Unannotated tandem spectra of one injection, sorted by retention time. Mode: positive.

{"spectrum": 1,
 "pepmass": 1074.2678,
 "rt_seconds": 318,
 "masses": [1074.2736,776.5198,776.4860,698.5307,697.5260,639.4553,638.4521,514.4605],
 "heights": [999,66,58,129,788,33,151,36]}

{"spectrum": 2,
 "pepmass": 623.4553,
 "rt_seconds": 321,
 "masses": [623.4568,606.3226,567.2531,565.4034,494.1941,371.0552,363.2725,215.1444,203.1432,59.0629],
 "heights": [999,125,52,470,48,42,93,40,140,241]}

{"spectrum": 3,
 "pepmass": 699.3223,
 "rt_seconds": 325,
 "masses": [697.5266,675.5568,664.4704,654.4432,639.4625,639.4313,540.4750,516.4727,514.4597,184.0742],
 "heights": [999,372,475,471,362,466,523,372,371,645]}

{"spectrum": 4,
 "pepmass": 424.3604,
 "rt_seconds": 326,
 "masses": [364.1967,279.1591,239.1450,149.0238,89.0611,59.0799,59.0624],
 "heights": [74,65,271,166,129,159,999]}

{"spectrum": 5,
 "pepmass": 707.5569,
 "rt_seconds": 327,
 "masses": [648.5186,648.4930,524.5130,518.5051,195.0502,184.0704,59.0684,59.0623],
 "heights": [318,999,613,379,174,226,96,96]}

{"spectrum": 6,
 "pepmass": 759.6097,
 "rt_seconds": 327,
 "masses": [701.5573,184.0733],
 "heights": [999,218]}

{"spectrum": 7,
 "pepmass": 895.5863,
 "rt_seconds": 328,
 "masses": [895.5855,701.5585,184.0735],
 "heights": [185,999,167]}

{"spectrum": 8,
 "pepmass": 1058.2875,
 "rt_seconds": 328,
 "masses": [863.5060,724.5556,724.5331,723.5568,723.5374,713.5052,708.0212,707.5159,701.5543,699.5372],
 "heights": [409,375,667,999,458,372,247,947,246,246]}

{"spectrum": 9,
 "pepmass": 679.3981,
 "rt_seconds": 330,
 "masses": [677.2044,621.3505,186.0769,185.0759,184.0733,59.0632],
 "heights": [42,216,41,203,999,210]}

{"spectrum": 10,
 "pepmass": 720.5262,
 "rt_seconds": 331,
 "masses": [690.9844,661.4492,621.3466,518.5115,518.4936,500.4854,461.8060,184.0817,184.0732,100.1120],
 "heights": [158,60,999,149,238,298,67,46,291,73]}

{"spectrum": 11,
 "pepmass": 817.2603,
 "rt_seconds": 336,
 "masses": [817.2581,800.5150,759.5767,758.4200,233.1901,220.1836,219.1731,195.0388,184.0723,59.0622],
 "heights": [999,32,33,37,22,21,92,24,74,100]}

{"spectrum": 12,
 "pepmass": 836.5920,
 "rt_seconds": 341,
 "masses": [836.5916,778.5864,778.5744,778.5453,778.5168,776.4782,751.5528,195.0323,184.0715],
 "heights": [995,84,189,999,333,168,165,63,449]}

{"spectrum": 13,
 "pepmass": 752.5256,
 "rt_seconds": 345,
 "masses": [752.5189,750.1087,735.4660,693.4437,569.4529,547.4733,146.9811],
 "heights": [999,14,7,131,122,29,18]}

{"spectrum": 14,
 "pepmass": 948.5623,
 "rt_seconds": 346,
 "masses": [948.5665,754.5387,184.0724],
 "heights": [296,999,158]}

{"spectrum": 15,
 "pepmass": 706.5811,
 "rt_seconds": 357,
 "masses": [706.5817,187.0813,186.0777,185.0763,184.0732],
 "heights": [999,13,76,100,228]}

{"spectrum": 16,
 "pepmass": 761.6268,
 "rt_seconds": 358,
 "masses": [761.6236,703.5713,184.0726],
 "heights": [105,999,249]}

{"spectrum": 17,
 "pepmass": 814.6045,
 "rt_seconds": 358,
 "masses": [814.5993,756.5513,184.0726],
 "heights": [200,999,123]}

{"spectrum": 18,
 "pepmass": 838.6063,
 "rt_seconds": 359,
 "masses": [838.6036,780.5533,184.0731],
 "heights": [153,999,109]}

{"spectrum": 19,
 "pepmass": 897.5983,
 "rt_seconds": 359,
 "masses": [897.6019,703.5734,184.0728],
 "heights": [171,999,175]}

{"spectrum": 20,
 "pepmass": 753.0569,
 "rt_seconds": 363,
 "masses": [726.5587,725.5557,706.5588,706.5425,703.6146,703.5754,666.5089,611.4988,542.4995,184.0745],
 "heights": [171,999,93,178,182,825,145,122,180,909]}

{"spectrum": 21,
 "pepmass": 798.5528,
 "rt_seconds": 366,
 "masses": [798.5602,784.5652,780.5560,740.5579,740.5308,739.4780,615.5302,615.4863,593.4995,184.0715],
 "heights": [999,12,19,11,19,117,17,141,10,79]}

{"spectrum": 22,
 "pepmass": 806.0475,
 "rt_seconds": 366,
 "masses": [747.5660,746.4766,622.4854,184.0735],
 "heights": [44,170,147,999]}

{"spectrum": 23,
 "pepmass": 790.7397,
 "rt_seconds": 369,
 "masses": [782.5643,732.5500,731.4600,649.5170,607.4647,404.3878,369.3506,184.0726],
 "heights": [52,211,75,79,68,348,999,199]}

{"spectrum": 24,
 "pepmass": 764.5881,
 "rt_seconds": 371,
 "masses": [706.5336,623.5002,184.0729],
 "heights": [999,604,480]}

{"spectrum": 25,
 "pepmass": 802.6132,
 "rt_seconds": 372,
 "masses": [781.5586,780.5561,744.5519,743.4592,619.4664,219.1745,184.0730],
 "heights": [45,49,999,73,93,69,197]}

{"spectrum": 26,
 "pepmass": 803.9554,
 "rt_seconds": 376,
 "masses": [784.5737,783.5706,782.5698,745.5589,185.0773,184.0741],
 "heights": [159,999,935,99,56,574]}

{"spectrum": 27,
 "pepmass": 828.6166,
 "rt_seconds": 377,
 "masses": [807.5717,806.5674,770.5689,769.4765,645.4839,623.5011,184.0743],
 "heights": [92,157,289,999,892,85,91]}

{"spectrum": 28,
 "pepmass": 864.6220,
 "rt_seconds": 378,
 "masses": [864.6186,806.5684,184.0748],
 "heights": [163,999,101]}

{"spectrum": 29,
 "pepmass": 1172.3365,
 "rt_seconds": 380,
 "masses": [1172.3384,805.5481,804.5464,783.5690,782.5643,780.5518,770.5730,758.5654,745.4738,184.0745],
 "heights": [724,142,963,138,999,514,227,706,151,158]}

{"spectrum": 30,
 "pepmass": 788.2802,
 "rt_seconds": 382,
 "masses": [783.6017,783.5648,782.5629,759.5665,758.5695,526.3234,496.3334,478.3280,186.0789,184.0722],
 "heights": [80,540,999,404,542,63,100,61,46,499]}

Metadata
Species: Homo sapiens
Treatment: before aromatase inhibitor therapy
Method: positive mode
Clinical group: stopped therapy within 6 months due to arthralgia
Material: serum
Time: baseline
Dataset: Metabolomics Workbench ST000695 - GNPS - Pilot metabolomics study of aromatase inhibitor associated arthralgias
